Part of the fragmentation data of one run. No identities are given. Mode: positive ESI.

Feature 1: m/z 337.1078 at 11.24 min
135.004 / 33, 267.160 / 32, 335.189 / 113, 337.108 / 1000

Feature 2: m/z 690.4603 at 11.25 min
226.953 / 24, 666.792 / 14, 666.981 / 10, 667.123 / 17, 667.463 / 918, 667.797 / 1000, 667.989 / 14, 668.132 / 628, 668.213 / 12, 668.467 / 269, 668.802 / 125, 669.135 / 40, 669.471 / 12, 687.474 / 10, 687.523 / 16

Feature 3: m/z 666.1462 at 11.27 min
117.092 / 415, 175.134 / 256, 186.126 / 301, 309.281 / 339, 313.202 / 343, 331.212 / 275, 351.227 / 281, 371.242 / 258, 380.249 / 693, 389.256 / 913, 409.271 / 793, 409.772 / 358, 438.293 / 950, 438.794 / 415, 447.297 / 1000, 448.299 / 314, 467.314 / 829, 467.815 / 381, 496.335 / 749, 496.836 / 308, 505.339 / 805, 525.356 / 539, 525.857 / 257, 554.380 / 283, 563.382 / 722, 621.424 / 772, 622.426 / 315, 663.474 / 449

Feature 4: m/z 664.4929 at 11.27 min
117.092 / 500, 175.134 / 305, 309.282 / 287, 313.202 / 279, 331.212 / 314, 351.230 / 289, 371.244 / 279, 380.250 / 561, 380.750 / 227, 389.254 / 889, 409.271 / 820, 409.771 / 330, 438.292 / 806, 438.795 / 402, 447.298 / 1000, 467.314 / 805, 467.816 / 450, 496.336 / 698, 496.836 / 384, 505.340 / 706, 525.356 / 477, 525.859 / 252, 554.377 / 383, 563.384 / 795, 564.387 / 230, 621.423 / 757, 622.430 / 244, 662.594 / 331

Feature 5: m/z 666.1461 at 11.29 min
117.092 / 423, 175.134 / 377, 186.126 / 271, 309.281 / 269, 313.203 / 283, 331.214 / 270, 351.228 / 278, 371.244 / 235, 380.250 / 534, 380.753 / 283, 389.254 / 764, 409.272 / 751, 409.771 / 362, 438.292 / 700, 438.794 / 466, 447.297 / 1000, 467.314 / 820, 467.816 / 392, 496.335 / 576, 496.837 / 314, 505.341 / 851, 525.358 / 469, 525.859 / 289, 554.378 / 242, 563.384 / 755, 621.425 / 834, 622.429 / 266, 663.469 / 444

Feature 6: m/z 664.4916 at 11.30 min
117.092 / 381, 157.105 / 270, 175.134 / 313, 186.127 / 368, 313.202 / 397, 331.212 / 295, 351.227 / 343, 371.245 / 393, 380.251 / 662, 389.254 / 804, 409.271 / 742, 409.772 / 394, 438.294 / 941, 438.793 / 416, 447.297 / 1000, 467.312 / 739, 467.816 / 409, 496.334 / 638, 496.836 / 354, 505.339 / 796, 506.344 / 235, 525.356 / 461, 525.860 / 277, 554.379 / 285, 563.383 / 679, 621.424 / 792, 622.428 / 282, 662.594 / 247

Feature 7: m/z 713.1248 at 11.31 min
158.966 / 39, 216.927 / 32, 226.953 / 40, 401.233 / 79, 402.236 / 26, 403.246 / 30, 667.351 / 28, 667.466 / 850, 667.797 / 1000, 668.132 / 603, 668.465 / 264, 668.797 / 102, 669.016 / 26, 686.807 / 34, 687.150 / 30, 687.803 / 32, 694.989 / 27, 695.492 / 35, 709.499 / 75, 709.748 / 164, 710.003 / 182, 710.093 / 27, 710.250 / 68, 710.500 / 36, 710.819 / 298, 711.151 / 360, 711.490 / 376, 711.568 / 59

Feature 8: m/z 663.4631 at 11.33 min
117.091 / 477, 175.134 / 335, 186.125 / 311, 313.201 / 383, 331.212 / 290, 351.228 / 337, 371.245 / 289, 380.250 / 599, 380.750 / 252, 389.253 / 836, 409.271 / 906, 409.772 / 395, 438.294 / 986, 438.794 / 427, 447.298 / 1000, 467.312 / 931, 467.814 / 473, 495.272 / 413, 496.336 / 669, 496.836 / 421, 505.341 / 674, 525.354 / 492, 525.858 / 296, 551.331 / 276, 554.380 / 326, 563.380 / 526, 621.423 / 631, 663.468 / 434

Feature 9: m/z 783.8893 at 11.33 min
124.085 / 20, 226.955 / 25, 243.943 / 17, 380.247 / 24, 409.273 / 23, 409.772 / 18, 438.293 / 46, 467.320 / 41, 467.811 / 20, 496.336 / 31, 496.836 / 16, 505.330 / 18, 525.356 / 30, 554.366 / 23, 583.401 / 36, 612.418 / 16, 621.418 / 18, 667.459 / 35, 667.797 / 33, 668.129 / 24, 670.461 / 19, 764.203 / 181, 764.536 / 183, 764.870 / 122, 765.205 / 69, 765.280 / 18, 765.542 / 27, 783.884 / 1000

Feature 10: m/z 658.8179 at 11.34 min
117.091 / 429, 157.104 / 205, 175.135 / 270, 309.283 / 226, 313.201 / 380, 351.229 / 447, 371.250 / 201, 380.251 / 803, 380.748 / 220, 389.253 / 742, 409.271 / 1000, 409.775 / 333, 438.294 / 941, 438.799 / 254, 447.297 / 795, 448.300 / 189, 467.314 / 931, 467.817 / 365, 495.271 / 430, 496.335 / 466, 496.841 / 247, 505.340 / 318, 525.358 / 490, 551.333 / 291, 554.379 / 226, 563.379 / 208, 607.396 / 198, 621.425 / 251

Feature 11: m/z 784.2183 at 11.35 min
117.091 / 30, 124.086 / 30, 186.124 / 19, 226.953 / 64, 380.252 / 34, 389.250 / 22, 409.270 / 18, 409.768 / 24, 438.292 / 48, 467.312 / 61, 467.826 / 27, 496.331 / 28, 525.359 / 53, 563.385 / 23, 583.392 / 27, 667.464 / 35, 667.791 / 38, 668.133 / 31, 679.470 / 28, 737.513 / 31, 764.204 / 179, 764.538 / 238, 764.871 / 165, 765.209 / 42, 765.528 / 32, 782.301 / 19, 782.547 / 35, 784.219 / 1000

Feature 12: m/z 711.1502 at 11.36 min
226.951 / 39, 365.140 / 62, 366.144 / 56, 401.232 / 62, 409.270 / 23, 551.330 / 40, 607.393 / 39, 663.464 / 30, 664.465 / 24, 667.463 / 1000, 667.796 / 1000, 668.131 / 529, 668.466 / 210, 668.796 / 83, 686.134 / 32, 686.471 / 47, 686.809 / 177, 687.143 / 121, 687.481 / 100, 687.816 / 75, 694.985 / 23, 695.490 / 25, 695.735 / 26, 695.974 / 31, 707.495 / 93, 708.504 / 88, 709.498 / 170, 711.154 / 291

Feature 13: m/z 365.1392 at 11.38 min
90.977 / 702, 105.034 / 50, 158.965 / 518, 161.021 / 44, 184.894 / 32, 226.953 / 167, 243.100 / 97, 349.201 / 38, 363.168 / 31, 363.217 / 37, 365.139 / 1000

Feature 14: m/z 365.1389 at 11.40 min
90.977 / 541, 105.034 / 41, 158.966 / 379, 161.021 / 36, 226.953 / 88, 243.099 / 62, 349.200 / 29, 363.199 / 24, 365.138 / 1000

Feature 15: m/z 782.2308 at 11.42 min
117.091 / 381, 226.953 / 562, 371.246 / 274, 380.250 / 385, 389.251 / 295, 409.271 / 537, 438.292 / 577, 438.793 / 295, 467.313 / 800, 467.820 / 430, 496.334 / 573, 496.840 / 255, 505.340 / 320, 525.351 / 527, 525.857 / 393, 554.377 / 385, 554.889 / 303, 621.425 / 292, 667.795 / 538, 668.130 / 323, 679.476 / 327, 737.512 / 411, 764.203 / 1000, 764.539 / 625, 764.867 / 424, 779.548 / 372, 779.799 / 301, 780.210 / 261

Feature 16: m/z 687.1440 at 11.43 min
175.133 / 11, 351.226 / 10, 380.246 / 12, 389.255 / 21, 409.274 / 23, 409.773 / 12, 438.291 / 34, 438.796 / 14, 447.299 / 19, 467.315 / 13, 496.336 / 17, 496.839 / 14, 505.341 / 19, 525.360 / 16, 554.383 / 11, 563.383 / 19, 621.423 / 14, 667.463 / 586, 667.685 / 11, 667.797 / 588, 668.131 / 324, 668.466 / 137, 668.799 / 40, 669.129 / 10, 679.471 / 22, 680.471 / 11, 685.442 / 164, 687.144 / 1000

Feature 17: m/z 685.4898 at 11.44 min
117.091 / 31, 175.133 / 32, 351.228 / 39, 380.251 / 64, 380.751 / 32, 389.250 / 85, 409.270 / 71, 438.290 / 131, 439.301 / 29, 447.299 / 68, 448.300 / 30, 467.313 / 58, 467.815 / 37, 496.336 / 55, 496.833 / 37, 505.337 / 88, 525.358 / 46, 554.381 / 30, 563.381 / 46, 621.427 / 56, 622.424 / 32, 667.464 / 1000, 667.797 / 884, 668.131 / 456, 668.461 / 92, 679.463 / 83, 680.471 / 35, 683.436 / 32

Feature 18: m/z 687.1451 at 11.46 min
117.092 / 10, 157.124 / 8, 175.135 / 10, 351.225 / 10, 371.245 / 9, 380.249 / 16, 389.258 / 20, 409.270 / 21, 438.292 / 22, 438.791 / 13, 447.298 / 26, 467.313 / 22, 467.818 / 11, 496.333 / 15, 496.837 / 9, 505.340 / 14, 525.358 / 14, 554.376 / 14, 563.378 / 15, 621.425 / 16, 667.463 / 195, 667.797 / 191, 668.131 / 113, 668.467 / 52, 668.801 / 14, 679.468 / 15, 685.441 / 48, 687.145 / 1000

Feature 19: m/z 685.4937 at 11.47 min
186.123 / 64, 313.202 / 77, 371.251 / 76, 380.250 / 117, 389.254 / 142, 409.266 / 98, 409.775 / 93, 429.287 / 59, 438.293 / 198, 438.796 / 107, 447.295 / 193, 467.313 / 169, 467.819 / 104, 496.339 / 155, 496.836 / 80, 505.337 / 126, 525.355 / 96, 525.860 / 82, 554.875 / 60, 563.382 / 90, 612.424 / 60, 621.425 / 108, 667.464 / 1000, 667.795 / 779, 668.133 / 447, 668.462 / 99, 679.466 / 139, 680.471 / 75

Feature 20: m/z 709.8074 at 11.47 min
226.956 / 26, 365.138 / 393, 366.142 / 80, 367.143 / 16, 667.462 / 107, 667.797 / 119, 668.134 / 85, 668.463 / 26, 686.141 / 44, 686.466 / 99, 686.608 / 13, 686.810 / 1000, 687.144 / 946, 687.266 / 14, 687.364 / 16, 687.479 / 768, 687.814 / 386, 688.148 / 124, 688.482 / 53, 688.812 / 16, 691.463 / 15, 706.152 / 14, 706.484 / 41, 706.581 / 15, 706.738 / 50, 706.990 / 52, 707.223 / 25, 707.493 / 161

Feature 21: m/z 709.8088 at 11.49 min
226.953 / 13, 365.137 / 304, 366.141 / 61, 367.146 / 14, 399.215 / 25, 667.460 / 61, 667.792 / 65, 668.119 / 23, 668.460 / 13, 686.138 / 43, 686.340 / 14, 686.483 / 47, 686.612 / 16, 686.809 / 930, 686.893 / 17, 687.145 / 1000, 687.338 / 16, 687.479 / 689, 687.811 / 355, 688.145 / 174, 688.440 / 14, 688.478 / 24, 695.230 / 13, 706.483 / 20, 706.735 / 30, 706.984 / 53, 707.234 / 21, 707.496 / 158

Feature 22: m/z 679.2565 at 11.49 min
117.092 / 44, 158.965 / 51, 226.952 / 56, 244.169 / 29, 270.982 / 77, 337.107 / 487, 338.108 / 94, 365.139 / 1000, 366.142 / 255, 367.143 / 35, 380.255 / 51, 380.749 / 28, 389.248 / 56, 409.273 / 89, 438.292 / 85, 438.793 / 48, 447.301 / 56, 467.309 / 38, 496.337 / 70, 505.341 / 61, 525.358 / 43, 545.375 / 28, 554.872 / 34, 563.381 / 42, 621.421 / 34, 676.793 / 246, 677.127 / 298, 677.462 / 301

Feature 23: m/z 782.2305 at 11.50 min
175.134 / 265, 186.125 / 301, 226.954 / 453, 233.174 / 352, 351.229 / 259, 380.248 / 427, 380.755 / 275, 409.273 / 658, 409.771 / 373, 438.293 / 870, 438.790 / 279, 447.299 / 543, 467.317 / 1000, 467.818 / 415, 496.332 / 642, 496.838 / 341, 505.340 / 262, 525.359 / 340, 525.857 / 269, 554.382 / 320, 554.885 / 273, 583.395 / 512, 621.424 / 314, 679.466 / 432, 737.508 / 620, 764.209 / 345, 764.536 / 560, 779.539 / 309

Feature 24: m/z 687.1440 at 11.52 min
117.092 / 10, 186.125 / 9, 313.202 / 7, 351.228 / 8, 371.241 / 7, 380.249 / 14, 380.751 / 7, 389.253 / 15, 409.271 / 19, 409.769 / 7, 438.292 / 23, 438.796 / 11, 447.294 / 18, 467.313 / 13, 467.813 / 10, 496.334 / 17, 496.838 / 10, 505.338 / 15, 525.352 / 10, 554.376 / 7, 563.379 / 12, 621.424 / 16, 667.461 / 23, 667.797 / 26, 668.134 / 12, 679.466 / 18, 685.446 / 8, 687.144 / 1000

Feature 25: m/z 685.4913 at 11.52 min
117.091 / 291, 175.133 / 360, 186.125 / 379, 351.229 / 368, 371.243 / 295, 380.248 / 546, 380.752 / 291, 389.255 / 734, 409.269 / 736, 409.773 / 471, 438.294 / 852, 438.795 / 398, 447.298 / 1000, 448.304 / 361, 467.312 / 912, 467.817 / 335, 496.333 / 654, 505.339 / 659, 525.357 / 669, 525.858 / 321, 554.379 / 314, 563.381 / 669, 621.422 / 856, 667.460 / 519, 667.795 / 681, 668.129 / 305, 679.466 / 938, 680.472 / 328

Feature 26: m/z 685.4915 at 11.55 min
117.091 / 430, 175.134 / 387, 186.125 / 308, 313.200 / 295, 331.212 / 279, 351.227 / 271, 371.245 / 364, 380.251 / 629, 389.252 / 829, 409.272 / 995, 409.771 / 394, 438.292 / 894, 438.794 / 486, 447.297 / 860, 467.313 / 691, 467.815 / 391, 496.335 / 739, 496.836 / 415, 505.336 / 527, 525.355 / 495, 525.857 / 261, 554.376 / 369, 563.379 / 561, 621.424 / 681, 667.460 / 300, 667.794 / 300, 679.466 / 1000, 680.472 / 261

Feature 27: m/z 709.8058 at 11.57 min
365.138 / 110, 366.141 / 19, 686.137 / 11, 686.809 / 870, 687.143 / 1000, 687.284 / 11, 687.478 / 663, 687.812 / 341, 688.147 / 130, 688.483 / 34, 706.153 / 12, 706.489 / 21, 706.989 / 16, 707.495 / 61

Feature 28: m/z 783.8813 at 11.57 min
175.134 / 9, 380.250 / 24, 380.750 / 10, 389.251 / 11, 409.270 / 31, 409.774 / 13, 438.294 / 30, 438.795 / 18, 447.298 / 13, 467.314 / 31, 467.815 / 25, 496.331 / 31, 496.836 / 16, 505.337 / 9, 525.354 / 26, 525.855 / 12, 526.360 / 9, 554.376 / 24, 554.877 / 9, 563.382 / 15, 583.399 / 11, 583.898 / 10, 612.418 / 14, 679.465 / 15, 686.806 / 9, 737.509 / 18, 764.194 / 11, 783.881 / 1000

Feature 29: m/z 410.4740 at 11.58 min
410.476 / 1000

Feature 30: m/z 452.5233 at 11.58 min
187.038 / 39, 200.202 / 31, 228.229 / 32, 247.091 / 34, 450.432 / 32, 452.522 / 1000

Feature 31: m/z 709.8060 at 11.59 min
365.138 / 98, 366.140 / 23, 686.702 / 17, 686.809 / 872, 686.907 / 13, 687.143 / 1000, 687.478 / 722, 687.812 / 329, 688.147 / 150, 688.481 / 39, 706.156 / 13, 706.486 / 27, 706.738 / 12, 706.828 / 11, 706.983 / 11, 707.497 / 44

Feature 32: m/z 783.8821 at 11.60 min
117.091 / 10, 226.951 / 14, 313.200 / 13, 380.249 / 23, 389.252 / 16, 409.270 / 27, 409.771 / 10, 438.294 / 27, 438.797 / 14, 447.297 / 19, 467.316 / 34, 467.819 / 14, 496.332 / 23, 496.834 / 13, 505.339 / 14, 525.354 / 20, 525.851 / 11, 554.374 / 23, 554.878 / 18, 563.379 / 11, 583.399 / 16, 583.899 / 12, 612.414 / 11, 621.421 / 15, 679.463 / 16, 687.142 / 9, 737.510 / 20, 783.881 / 1000

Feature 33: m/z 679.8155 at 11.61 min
117.091 / 118, 175.133 / 73, 313.201 / 80, 331.211 / 74, 337.107 / 490, 338.111 / 119, 342.226 / 82, 351.228 / 85, 365.138 / 1000, 366.141 / 216, 371.244 / 77, 380.247 / 150, 389.255 / 172, 409.274 / 199, 409.773 / 77, 438.292 / 234, 438.797 / 91, 447.297 / 207, 467.316 / 197, 467.811 / 89, 496.335 / 191, 496.836 / 91, 505.341 / 158, 525.354 / 151, 554.381 / 99, 563.382 / 119, 621.424 / 108, 677.463 / 77

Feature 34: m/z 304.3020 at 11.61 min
80.050 / 206, 304.302 / 1000

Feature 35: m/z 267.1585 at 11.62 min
129.987 / 138, 249.146 / 158, 265.142 / 155, 267.159 / 1000

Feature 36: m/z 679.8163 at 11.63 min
117.090 / 136, 157.104 / 58, 175.134 / 124, 313.202 / 113, 331.213 / 76, 337.106 / 429, 338.113 / 69, 351.229 / 84, 365.139 / 1000, 366.144 / 208, 371.246 / 69, 380.248 / 148, 389.255 / 183, 409.269 / 230, 409.775 / 81, 429.286 / 59, 438.292 / 247, 438.794 / 83, 447.293 / 212, 467.312 / 219, 496.334 / 209, 496.837 / 84, 505.338 / 151, 525.354 / 141, 525.857 / 56, 554.378 / 130, 563.382 / 125, 621.423 / 120

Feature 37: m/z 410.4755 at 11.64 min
135.003 / 50, 186.225 / 57, 410.475 / 1000

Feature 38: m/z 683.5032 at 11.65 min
117.091 / 425, 157.105 / 248, 175.134 / 239, 313.200 / 260, 351.228 / 329, 365.139 / 248, 366.141 / 285, 380.248 / 704, 380.750 / 258, 389.254 / 744, 409.270 / 924, 409.772 / 471, 438.291 / 1000, 438.792 / 457, 447.295 / 784, 467.313 / 809, 467.813 / 487, 496.335 / 724, 496.834 / 380, 505.338 / 697, 525.353 / 565, 525.859 / 295, 554.377 / 372, 563.382 / 519, 583.399 / 238, 621.423 / 602, 679.466 / 854, 680.473 / 381

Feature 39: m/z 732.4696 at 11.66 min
90.975 / 24, 158.961 / 31, 226.954 / 125, 265.965 / 21, 391.260 / 15, 663.471 / 21, 686.616 / 26, 686.809 / 897, 687.142 / 1000, 687.477 / 570, 687.814 / 303, 688.148 / 115, 688.483 / 51, 705.823 / 19, 706.161 / 60, 706.487 / 114, 706.820 / 81, 707.163 / 25, 707.499 / 15, 729.490 / 18, 729.566 / 23, 729.623 / 19, 729.983 / 15, 730.165 / 260, 730.500 / 284, 730.584 / 28, 730.695 / 24, 730.832 / 199

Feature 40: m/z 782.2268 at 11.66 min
175.134 / 270, 186.126 / 433, 226.954 / 368, 380.249 / 556, 389.254 / 347, 409.271 / 755, 409.773 / 425, 438.293 / 1000, 438.790 / 418, 447.296 / 350, 467.311 / 888, 467.812 / 518, 496.335 / 937, 496.836 / 417, 505.337 / 443, 525.354 / 634, 525.854 / 407, 554.376 / 569, 583.404 / 353, 583.897 / 323, 612.420 / 423, 621.424 / 415, 679.464 / 407, 686.807 / 289, 687.151 / 353, 687.813 / 274, 737.506 / 460, 779.533 / 301

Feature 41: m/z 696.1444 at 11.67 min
158.965 / 155, 175.133 / 80, 216.926 / 200, 217.085 / 82, 218.923 / 102, 226.952 / 508, 230.989 / 60, 313.203 / 61, 389.252 / 62, 409.274 / 91, 438.291 / 85, 447.295 / 74, 496.326 / 69, 525.359 / 97, 545.372 / 85, 563.381 / 58, 621.424 / 97, 670.468 / 57, 679.465 / 98, 680.456 / 62, 680.734 / 88, 680.800 / 113, 680.983 / 123, 692.799 / 72, 693.149 / 121, 693.480 / 80, 693.621 / 64, 696.144 / 1000

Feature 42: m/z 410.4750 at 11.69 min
205.075 / 32, 410.475 / 1000

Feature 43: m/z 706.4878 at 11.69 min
158.964 / 26, 226.952 / 80, 365.139 / 82, 366.141 / 20, 686.809 / 919, 687.144 / 1000, 687.299 / 12, 687.373 / 11, 687.479 / 479, 687.813 / 241, 688.145 / 76, 688.483 / 23, 706.491 / 160

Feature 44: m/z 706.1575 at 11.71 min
158.965 / 34, 226.953 / 125, 362.927 / 11, 365.139 / 135, 366.143 / 18, 438.291 / 14, 467.316 / 18, 686.808 / 926, 686.922 / 11, 687.143 / 1000, 687.326 / 11, 687.362 / 11, 687.478 / 601, 687.715 / 11, 687.812 / 253, 688.144 / 101, 688.486 / 17, 706.156 / 338

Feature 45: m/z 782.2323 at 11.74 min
117.092 / 278, 226.953 / 283, 273.188 / 235, 351.227 / 279, 371.244 / 252, 380.246 / 380, 389.251 / 324, 409.269 / 655, 409.774 / 423, 438.291 / 801, 447.295 / 505, 467.312 / 1000, 467.813 / 414, 496.331 / 638, 496.838 / 416, 505.339 / 388, 525.356 / 735, 525.859 / 365, 554.375 / 487, 554.876 / 272, 563.374 / 428, 583.401 / 415, 612.418 / 280, 621.420 / 439, 641.438 / 252, 679.471 / 329, 686.804 / 354, 737.506 / 328

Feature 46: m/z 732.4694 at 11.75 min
158.964 / 63, 226.953 / 225, 265.965 / 69, 403.235 / 28, 663.467 / 30, 686.806 / 716, 687.142 / 1000, 687.227 / 34, 687.478 / 608, 687.809 / 346, 688.145 / 125, 688.474 / 44, 695.493 / 37, 706.157 / 675, 706.490 / 978, 706.824 / 789, 706.975 / 36, 707.157 / 361, 707.491 / 147, 707.815 / 30, 710.808 / 33, 712.820 / 29, 729.569 / 56, 730.163 / 355, 730.500 / 421, 730.649 / 30, 730.833 / 324, 730.906 / 55

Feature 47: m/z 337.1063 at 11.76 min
135.006 / 37, 267.152 / 22, 335.186 / 195, 337.106 / 1000

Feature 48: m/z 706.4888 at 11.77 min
117.092 / 12, 158.964 / 29, 175.134 / 12, 226.952 / 104, 351.227 / 11, 365.137 / 102, 366.143 / 24, 380.251 / 16, 389.251 / 17, 409.267 / 29, 438.291 / 25, 447.300 / 18, 467.311 / 24, 496.333 / 23, 496.830 / 13, 505.336 / 14, 525.359 / 16, 563.384 / 12, 583.398 / 11, 621.418 / 16, 679.460 / 22, 686.808 / 649, 687.142 / 662, 687.476 / 334, 687.809 / 155, 688.143 / 55, 688.483 / 16, 706.489 / 1000

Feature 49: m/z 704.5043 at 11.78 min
90.976 / 68, 117.090 / 41, 158.964 / 121, 175.133 / 40, 226.953 / 634, 294.942 / 45, 351.224 / 41, 362.928 / 144, 365.137 / 337, 366.142 / 61, 380.246 / 65, 389.249 / 35, 409.269 / 62, 430.912 / 45, 438.291 / 80, 438.793 / 47, 447.295 / 72, 467.310 / 83, 496.330 / 52, 505.339 / 52, 525.356 / 60, 563.380 / 34, 621.421 / 60, 679.464 / 70, 686.807 / 1000, 687.142 / 760, 687.477 / 339, 687.811 / 77

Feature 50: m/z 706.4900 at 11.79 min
158.964 / 14, 186.124 / 10, 226.952 / 65, 365.138 / 54, 366.141 / 13, 380.247 / 19, 389.253 / 11, 409.271 / 25, 438.294 / 20, 438.794 / 11, 447.297 / 15, 467.312 / 22, 467.815 / 12, 496.334 / 21, 496.834 / 11, 505.340 / 21, 525.354 / 13, 554.373 / 15, 563.379 / 13, 583.399 / 9, 621.425 / 21, 679.463 / 14, 686.806 / 249, 687.143 / 247, 687.477 / 157, 687.812 / 60, 688.144 / 16, 706.489 / 1000

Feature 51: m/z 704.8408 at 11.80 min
117.091 / 100, 158.965 / 205, 175.134 / 61, 215.144 / 58, 226.953 / 780, 313.199 / 72, 362.927 / 101, 365.138 / 394, 366.140 / 85, 380.249 / 65, 389.253 / 104, 409.266 / 108, 438.289 / 117, 438.796 / 66, 447.294 / 95, 467.312 / 115, 496.334 / 85, 496.837 / 63, 505.336 / 91, 525.355 / 69, 554.374 / 95, 563.381 / 60, 621.423 / 80, 679.466 / 89, 686.808 / 1000, 687.143 / 916, 687.477 / 408, 687.814 / 141

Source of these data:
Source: Homo sapiens
Mass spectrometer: impact
Material: Stool
Method: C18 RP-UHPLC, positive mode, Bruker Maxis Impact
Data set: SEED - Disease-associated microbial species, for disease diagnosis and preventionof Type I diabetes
